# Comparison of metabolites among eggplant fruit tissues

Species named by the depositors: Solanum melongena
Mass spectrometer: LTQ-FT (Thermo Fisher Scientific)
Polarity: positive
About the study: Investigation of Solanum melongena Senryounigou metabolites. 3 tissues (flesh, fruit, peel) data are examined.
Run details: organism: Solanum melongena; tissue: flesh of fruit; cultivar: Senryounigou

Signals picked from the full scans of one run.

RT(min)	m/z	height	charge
0.25	249.206	2.3e3	-
0.30	376.019	1.7e3	-
0.35	609.206	6.3e2	-
0.35	376.012	5.4e2	-
0.44	266.228	8.3e2	-
0.44	540.591	5.8e2	-
0.54	611.288	1.7e3	-
0.54	608.274	9.7e2	-
0.54	1123.737	8.0e2	-
0.54	1101.822	7.6e2	-
0.54	1146.662	6.9e2	-
0.59	1120.780	7.8e2	-
0.59	1147.810	5.7e2	-
0.59	117.590	3.2e2	-
0.63	189.015	4.3e2	-
0.68	1124.705	8.8e2	-
0.68	392.287	5.9e2	-
0.78	1123.773	7.0e2	-
0.78	625.249	5.6e2	-
0.78	379.030	4.2e2	-
0.83	610.234	7.9e2	-
0.83	1119.860	6.3e2	-
0.87	308.001	9.0e2	-
0.87	1146.807	7.9e2	-
0.87	570.326	7.7e2	-
0.87	405.448	7.1e2	-
0.87	379.044	6.7e2	-
0.92	198.185	1.1e3	-
0.92	612.209	5.3e2	-
0.92	1119.604	4.5e2	-
0.92	551.339	3.6e2	-
0.96	611.288	1.2e3	-
0.96	391.277	5.1e2	-
0.96	280.249	5.1e2	-
1.01	1118.772	2.0e3	-
1.01	236.185	8.5e2	-
1.01	1103.754	4.7e2	-
1.07	380.023	8.5e2	-
1.07	236.188	4.8e2	-
1.07	377.046	4.6e2	-
1.12	540.909	4.3e2	-
1.12	236.180	3.6e2	-
1.17	380.027	5.5e2	-
1.21	811.920	2.3e3	-
1.21	188.017	6.9e2	-
1.26	1119.775	1.2e3	-
1.26	1146.717	8.6e2	1
1.26	1147.673	5.3e2	-
1.26	294.269	4.7e2	-
1.26	266.238	4.7e2	-
1.26	609.217	4.4e2	-
1.31	818.412	6.4e2	-
1.31	625.262	3.0e2	-
1.36	382.029	6.6e2	-
1.36	559.353	5.1e2	-
1.36	377.032	4.4e2	-
1.36	551.833	3.3e2	-
1.46	1120.696	8.2e2	-
1.46	392.288	7.4e2	-
1.46	810.292	4.1e2	-
1.46	189.012	3.9e2	-
1.46	117.589	3.5e2	-
1.46	249.202	3.1e2	-
1.62	188.018	4.4e2	-
1.67	379.039	1.5e3	-
1.72	391.291	7.4e2	-
1.72	810.810	2.7e2	-
1.77	436.343	1.5e3	-
1.77	1120.819	4.2e2	-
1.77	391.269	3.7e2	-
1.77	551.343	3.3e2	-
1.82	541.281	9.2e2	-
1.82	1102.582	5.2e2	-
1.82	405.209	3.9e2	-
1.82	811.946	3.1e2	-
1.82	392.278	2.6e2	-
1.87	188.017	5.3e2	-
1.87	380.013	3.0e2	-
1.87	540.928	3.0e2	-
1.87	266.229	2.6e2	-
1.93	551.330	3.6e2	-
1.98	1120.644	4.0e2	-
1.98	811.005	4.0e2	-
2.03	378.016	1.2e3	-
2.03	812.420	6.2e2	-
2.03	1123.770	4.4e2	-
2.03	625.291	3.7e2	-
2.03	392.295	2.4e2	-
2.08	405.197	7.7e2	-
2.08	224.186	6.3e2	-
2.15	376.011	5.2e2	-
2.15	377.031	3.5e2	-
2.15	540.958	3.2e2	-
2.25	810.896	9.9e2	-
2.25	198.186	5.8e2	-
2.25	189.015	3.7e2	-
2.30	810.310	3.7e2	-
2.30	810.504	3.2e2	-
2.37	811.028	4.3e2	-
2.37	391.269	3.1e2	-
